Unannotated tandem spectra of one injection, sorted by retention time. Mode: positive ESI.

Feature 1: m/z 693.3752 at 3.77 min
59.0638 7
184.0717 2
301.1408 32
302.1442 27
303.1468 14
413.2664 37
414.2685 100
415.2708 88
633.1713 23
633.4117 4
633.4379 5
633.4727 3
635.3832 3
676.3557 4

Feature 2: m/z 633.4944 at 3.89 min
184.0719 26
335.2008 2
357.0716 2
358.0581 3
359.0619 3
373.1002 2
375.0897 2
376.1039 2
498.1555 17
499.1704 2
511.1523 3
555.1511 5
556.1457 3
556.1693 2
557.1601 9
560.1396 7
571.1412 2
571.1766 26
573.1483 2
573.3732 3
601.4849 3
615.1577 8
615.1898 3
615.4306 2
616.1714 83
631.1284 3
633.4909 100

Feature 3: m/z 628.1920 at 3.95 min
207.0313 5
223.0624 24
241.0741 3
266.9985 15
281.0514 17
297.0824 7
341.0179 16
355.0703 83
371.1008 100
389.1140 2
429.0881 14
445.1201 26
593.1557 7
611.1664 6
611.2958 7
611.4329 3
628.1945 87

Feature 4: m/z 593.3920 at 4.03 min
59.0641 5
159.0793 2
161.0982 1
164.1526 1
177.0325 1
203.0269 2
277.2203 1
279.2348 1
282.2442 1
321.2123 1
396.3630 1
429.2370 2
481.1399 2
522.4365 1
531.4597 1
533.3013 1
533.3729 11
537.2156 1
540.4376 3
540.4696 2
552.2621 2
552.2872 2
558.4324 1
558.4601 6
575.4594 2
575.4775 6
576.4707 16
576.5242 1
593.3986 100

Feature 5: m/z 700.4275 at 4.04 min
88.1112 1
219.1773 2
227.1279 2
310.3010 2
310.3227 4
367.3383 1
381.2393 2
385.3358 1
399.2302 2
413.2544 5
427.2523 1
482.2634 2
495.4030 3
522.1542 2
580.5328 7
580.5627 1
596.1788 3
602.5028 4
616.1685 3
616.1891 2
638.1313 1
638.1545 1
640.1684 28
640.3313 1
640.4313 3
656.1680 1
656.2059 2
658.1788 5
659.2679 4
659.2952 9
665.4795 4
683.4737 2
683.5235 1
700.4286 100

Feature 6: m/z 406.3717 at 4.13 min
59.0513 1
71.0914 5
122.0598 3
140.0687 34
149.0226 6
149.0351 3
151.1077 3
223.0685 2
313.3094 5
346.0174 4
353.3189 5
355.0787 1
371.3014 3
371.3299 4
389.2873 5
389.3581 18
406.3680 100

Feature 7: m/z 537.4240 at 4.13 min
59.0627 11
416.0310 1
417.1660 1
477.3201 1
479.3753 1
519.4457 1
519.4844 1
537.4201 100

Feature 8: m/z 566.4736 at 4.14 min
88.1123 11
161.1332 2
233.2237 2
243.2130 3
368.1843 2
369.3498 100
531.4446 2

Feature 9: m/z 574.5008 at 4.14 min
149.0228 41
205.0860 39
279.1586 100
279.2328 2
296.1844 5
339.3235 2
401.4033 3
401.4194 3
419.4225 21
437.4325 39
465.4285 29
521.4536 10
521.4856 3
539.4312 2
539.4600 17
557.4711 72

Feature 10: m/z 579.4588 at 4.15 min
301.1400 87
526.4595 2
543.4785 7
544.4822 7
561.4844 14
562.4894 16
579.4559 100

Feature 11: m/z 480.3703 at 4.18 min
72.0442 2
88.1118 100
89.1165 42
90.0654 3
90.0920 5
121.0972 2
149.0220 3
153.0537 5
154.0550 5
166.0923 2
167.9931 24
175.1455 2
180.1077 2
192.1077 3
224.1269 3
295.2346 2
364.2833 9
392.2822 6
417.3664 4
420.3390 7
420.3676 10
427.2730 3
445.3794 8
462.2404 12
462.2642 3
462.3686 5
462.4020 3
463.3775 39
463.4183 10

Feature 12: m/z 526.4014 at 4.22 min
88.1128 6
133.0656 16
177.0916 100
177.1117 6
256.2626 3
327.1779 31
413.2474 2
413.2692 18
473.4259 19
473.4470 9
491.4062 7
491.4391 30
508.2624 3
509.3041 2
509.3836 5
509.4368 6
509.4711 15

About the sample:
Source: Homo sapiens
Neuropathy: no neuropathy
Clinical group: Diabetic
Material: plasma
Method: reversed-phase LC-MS QTOF positive mode
Title: Metabolomics Workbench ST000744 - GNPS - Metabolomics of intensive weight management clinic (IWMC) weight loss
MassIVE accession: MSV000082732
